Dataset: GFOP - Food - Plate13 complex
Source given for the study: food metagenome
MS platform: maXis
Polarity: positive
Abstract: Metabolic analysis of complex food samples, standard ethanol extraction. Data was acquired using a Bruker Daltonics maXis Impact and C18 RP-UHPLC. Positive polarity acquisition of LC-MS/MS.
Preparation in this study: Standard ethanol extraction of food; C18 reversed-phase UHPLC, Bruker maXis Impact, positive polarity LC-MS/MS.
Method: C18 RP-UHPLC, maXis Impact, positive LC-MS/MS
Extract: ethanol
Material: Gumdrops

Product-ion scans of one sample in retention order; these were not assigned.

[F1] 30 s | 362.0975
```
    (203.053) 999
    (127.039) 507
    (85.029) 303
    (185.039) 218
    (145.050) 186
    (191.042) 173
    (219.018) 139
    (261.028) 136
    (97.027) 113
    (163.062) 111
    (201.008) 109
    (200.044) 87
    (109.029) 64
    (115.038) 60
    (161.012) 54
```

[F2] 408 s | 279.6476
```
    (184.074) 999
    (104.108) 396
    (216.979) 304
    (112.992) 292
    (125.001) 272
    (210.970) 246
    (198.968) 187
    (131.001) 170
    (228.978) 167
    (240.097) 151
    (149.013) 146
    (190.962) 138
    (162.948) 118
    (154.941) 103
    (180.959) 101
    (185.078) 92
    (131.050) 89
    (246.982) 85
    (136.931) 83
```

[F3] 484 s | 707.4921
```
    (707.492) 999
    (184.074) 100
    (309.284) 42
```

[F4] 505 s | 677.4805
```
    (677.482) 999
    (184.074) 85
```

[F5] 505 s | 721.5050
```
    (184.075) 999
    (337.275) 391
    (721.513) 389
    (338.283) 87
    (535.394) 69
    (388.260) 59
    (359.262) 58
    (659.388) 51
    (185.081) 50
    (536.402) 41
    (577.521) 36
    (263.237) 35
    (365.108) 35
    (583.500) 35
```

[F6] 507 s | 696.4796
```
    (184.074) 999
    (335.262) 150
    (664.454) 129
    (185.076) 55
    (336.263) 52
    (665.458) 51
    (337.271) 35
    (125.002) 34
    (364.267) 27
    (279.277) 24
    (557.488) 23
```

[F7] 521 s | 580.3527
```
    (580.352) 999
    (309.279) 271
    (310.282) 67
```

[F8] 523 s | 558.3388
```
    (558.338) 999
    (309.279) 204
    (265.256) 36
```

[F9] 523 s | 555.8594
```
    (309.281) 999
    (310.283) 365
```

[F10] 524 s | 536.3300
```
    (536.325) 999
    (309.278) 138
    (310.285) 48
```

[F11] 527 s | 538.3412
```
    (538.338) 999
    (309.280) 275
    (310.283) 102
    (365.103) 63
```

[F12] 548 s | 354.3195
```
    (184.074) 999
    (264.269) 754
    (125.001) 235
    (265.271) 145
    (185.077) 94
    (256.263) 54
    (86.097) 54
    (113.078) 30
    (236.238) 26
    (166.063) 21
```

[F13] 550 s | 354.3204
```
    (184.074) 999
    (264.269) 780
    (125.000) 191
    (265.271) 149
    (86.097) 72
    (185.077) 61
    (256.262) 33
    (82.065) 25
    (184.024) 24
    (264.221) 24
    (266.276) 22
```

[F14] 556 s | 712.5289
```
    (575.504) 999
    (576.507) 233
    (337.275) 141
    (239.236) 61
    (263.238) 43
    (306.280) 40
    (338.278) 36
    (109.101) 32
    (313.275) 28
    (184.075) 28
    (95.086) 24
    (123.116) 23
    (376.266) 20
```

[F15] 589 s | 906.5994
```
    (603.536) 999
    (604.539) 413
    (605.540) 110
    (188.092) 87
    (822.562) 57
    (220.038) 55
    (305.980) 55
    (906.608) 53
    (286.070) 47
    (823.560) 39
    (870.579) 32
    (888.594) 30
    (304.077) 30
    (768.498) 27
    (206.103) 26
    (904.493) 22
    (764.513) 22
    (122.062) 21
```

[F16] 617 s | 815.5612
```
    (815.561) 999
    (184.074) 441
    (185.078) 57
    (117.091) 46
    (505.339) 42
    (679.451) 39
    (447.292) 38
    (563.373) 34
    (337.098) 33
    (233.174) 32
    (755.507) 31
    (157.105) 30
    (186.124) 27
    (812.507) 27
    (175.135) 23
    (389.245) 23
    (338.106) 22
    (186.081) 21
    (813.593) 21
    (795.541) 19
    (603.533) 19
    (754.530) 18
    (234.176) 17
    (680.464) 17
    (811.605) 16
```

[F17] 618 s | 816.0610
```
    (816.061) 999
    (184.074) 356
    (814.561) 96
    (146.982) 47
    (389.253) 46
    (563.377) 45
    (185.076) 42
    (337.106) 37
    (505.339) 36
    (447.295) 33
    (117.092) 28
    (233.179) 28
    (621.419) 25
    (737.498) 25
    (755.500) 25
    (331.207) 23
    (476.298) 22
    (215.145) 22
    (679.457) 21
    (813.578) 20
    (186.127) 18
    (695.465) 18
    (184.036) 17
    (795.548) 15
    (337.277) 15
```

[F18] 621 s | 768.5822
```
    (184.074) 999
    (627.536) 283
    (628.538) 124
    (341.306) 89
    (768.591) 66
    (185.077) 61
    (629.543) 32
    (766.575) 22
```

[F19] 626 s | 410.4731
```
    (410.473) 999
    (125.000) 112
    (184.074) 110
    (157.017) 75
    (189.008) 65
    (163.014) 56
    (184.987) 44
    (174.989) 38
    (167.003) 38
    (183.034) 37
    (142.999) 34
    (186.218) 33
    (140.991) 31
    (169.019) 28
    (176.989) 27
```

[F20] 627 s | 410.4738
```
    (410.473) 999
    (174.988) 91
    (163.016) 83
    (189.008) 83
    (184.070) 64
    (86.097) 59
    (203.023) 40
    (131.002) 36
    (170.989) 34
    (143.001) 34
    (102.092) 33
    (125.001) 31
    (239.061) 29
    (169.011) 28
    (185.009) 28
    (153.001) 27
    (228.938) 27
```

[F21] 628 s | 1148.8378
```
    (184.074) 999
    (780.552) 704
    (758.571) 480
    (781.556) 296
    (759.570) 197
    (721.482) 188
    (722.483) 95
    (782.558) 89
    (146.982) 84
    (185.077) 66
    (597.486) 66
    (760.574) 65
    (598.491) 39
    (575.501) 27
    (723.481) 22
```

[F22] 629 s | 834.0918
```
    (184.073) 999
    (575.505) 324
    (447.292) 252
    (389.251) 241
    (117.092) 230
    (262.054) 202
    (175.133) 193
    (563.375) 189
    (505.335) 167
    (233.179) 146
    (186.126) 132
    (780.547) 130
    (621.417) 124
    (157.123) 112
    (99.080) 110
    (795.556) 100
    (448.302) 92
    (737.507) 88
    (597.488) 87
    (146.986) 87
    (679.449) 87
    (622.420) 85
    (564.378) 79
    (576.503) 75
    (157.106) 74
    (158.127) 70
    (771.500) 70
    (159.140) 63
    (561.365) 63
    (721.479) 63
    (830.567) 63
    (502.339) 62
    (503.320) 62
    (651.542) 55
    (680.459) 55
    (738.490) 55
```

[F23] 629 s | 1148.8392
```
    (184.074) 999
    (780.553) 707
    (758.569) 506
    (781.558) 319
    (759.574) 262
    (721.482) 165
    (597.485) 91
    (782.561) 82
    (146.982) 76
    (185.076) 49
    (760.574) 47
    (722.484) 45
    (575.501) 36
    (598.494) 36
    (723.488) 21
    (86.097) 20
```

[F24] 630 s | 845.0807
```
    (845.083) 999
    (780.549) 118
    (843.568) 95
    (447.294) 68
    (184.073) 50
    (621.418) 50
    (505.338) 43
    (389.248) 36
    (117.091) 35
    (233.179) 34
    (157.107) 32
    (597.483) 32
    (737.501) 31
    (622.417) 29
    (795.541) 27
    (738.494) 26
    (390.259) 26
    (563.390) 24
    (575.504) 24
    (781.552) 23
    (722.482) 23
    (721.484) 23
    (679.432) 22
    (175.132) 21
    (186.125) 20
    (842.587) 18
    (796.556) 18
    (99.080) 17
    (177.116) 17
    (680.457) 17
    (331.211) 17
```

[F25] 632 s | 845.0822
```
    (845.080) 999
    (843.571) 97
    (186.125) 47
    (175.134) 42
    (621.420) 42
    (389.250) 41
    (721.480) 40
    (780.560) 39
    (505.340) 37
    (447.294) 36
    (781.554) 34
    (563.365) 28
    (184.075) 28
    (157.103) 26
    (679.460) 25
    (387.238) 22
    (506.335) 22
    (737.500) 22
    (233.177) 18
    (622.424) 18
    (313.197) 17
    (117.089) 17
    (146.978) 16
    (597.483) 16
    (680.484) 15
    (215.147) 14
```

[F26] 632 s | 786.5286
```
    (184.074) 999
    (649.517) 139
    (502.328) 117
    (185.078) 115
    (783.568) 109
    (164.009) 104
    (478.329) 82
    (146.980) 68
    (747.493) 68
    (784.576) 57
    (627.537) 56
    (120.966) 47
    (782.563) 47
    (650.525) 45
    (599.496) 37
    (503.334) 36
    (723.487) 33
    (341.303) 31
    (577.508) 30
    (576.499) 28
    (724.481) 28
    (479.334) 27
    (575.511) 26
    (748.493) 25
    (86.097) 21
```

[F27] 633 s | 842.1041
```
    (505.338) 999
    (780.544) 992
    (781.557) 992
    (447.293) 936
    (621.419) 843
    (563.377) 813
    (184.077) 803
    (117.092) 677
    (175.126) 604
    (233.175) 534
    (722.483) 488
    (737.499) 455
    (186.125) 451
    (679.460) 438
    (390.256) 349
    (478.319) 349
    (795.541) 332
    (598.493) 329
    (157.125) 322
    (389.253) 319
    (721.467) 319
    (738.506) 315
    (840.513) 315
    (445.272) 312
    (597.489) 282
    (146.980) 275
    (575.498) 272
    (448.296) 262
    (565.378) 259
```

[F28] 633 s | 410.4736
```
    (410.473) 999
    (184.075) 32
    (186.222) 32
    (189.010) 29
    (163.014) 29
    (191.003) 22
    (242.280) 22
    (155.001) 21
    (157.015) 20
    (174.991) 18
    (201.004) 17
    (161.012) 16
    (124.999) 15
    (165.020) 14
    (181.028) 14
    (132.998) 13
    (145.017) 13
    (205.021) 13
    (153.022) 13
    (167.000) 12
    (186.984) 12
```

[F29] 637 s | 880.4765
```
    (305.982) 999
    (880.479) 503
    (306.984) 191
    (307.981) 56
    (303.990) 48
    (104.108) 37
    (184.074) 36
    (576.509) 34
    (575.499) 32
    (289.983) 28
    (283.021) 26
    (246.906) 24
```

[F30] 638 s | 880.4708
```
    (305.982) 999
    (880.479) 544
    (306.981) 161
    (303.985) 86
    (307.982) 70
    (104.106) 57
    (575.504) 41
    (878.484) 40
    (576.504) 29
    (184.075) 27
    (289.990) 22
    (284.002) 20
```
